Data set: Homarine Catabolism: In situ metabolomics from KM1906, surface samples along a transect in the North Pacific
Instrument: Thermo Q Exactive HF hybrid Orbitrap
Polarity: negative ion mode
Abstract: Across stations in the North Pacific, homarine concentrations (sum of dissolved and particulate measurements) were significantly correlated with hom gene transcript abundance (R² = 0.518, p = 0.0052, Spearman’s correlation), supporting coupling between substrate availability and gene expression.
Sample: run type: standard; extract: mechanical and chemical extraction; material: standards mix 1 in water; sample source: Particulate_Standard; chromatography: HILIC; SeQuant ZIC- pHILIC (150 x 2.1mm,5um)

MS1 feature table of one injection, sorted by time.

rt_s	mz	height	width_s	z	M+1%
303	165.040	5.5e4	7	-	-
304	61.001	2.6e5	16	-	-
304	112.998	6.7e4	12	-	-
305	326.188	6.3e4	26	-	-
305	68.024	4.5e4	8	-	-
306	94.029	4.5e4	5	-	-
307	127.075	4.8e4	5	-	-
308	215.009	6.2e4	35	-	-
309	358.881	5.8e4	22	-	-
309	227.057	5.8e4	28	-	-
310	298.914	6.3e4	15	-	-
310	111.019	5.0e4	15	-	-
310	117.054	5.0e4	14	-	-
311	212.130	1.5e5	31	-	-
311	113.054	1.5e5	24	-	-
311	109.941	1.4e5	58	-	-
311	184.937	6.1e4	28	-	-
312	107.049	5.0e4	8	-	-
313	158.126	6.0e4	35	-	-
313	188.938	4.4e4	8	-	-
313	369.301	5.2e4	7	-	-
313	156.943	5.0e4	12	-	-
313	72.008	5.0e4	19	-	-
314	227.077	8.4e4	13	-	-
314	137.985	4.8e4	5	-	-
315	123.901	1.4e5	41	-	-
315	474.286	8.1e4	14	-	-
316	80.916	5.1e4	5	-	-
317	129.091	2.2e5	309	-	-
317	61.017	1.9e5	10	-	-
317	212.236	8.6e4	12	-	-
317	151.039	7.9e4	49	-	-
318	212.134	1.0e5	24	-	-
318	265.157	8.0e4	57	-	-
318	312.172	7.2e4	15	-	-
318	74.024	4.5e4	5	-	-
319	103.039	6.0e4	25	-	-
319	82.960	4.9e4	5	-	-
320	61.017	1.5e5	16	-	-
321	227.074	8.7e4	7	-	-
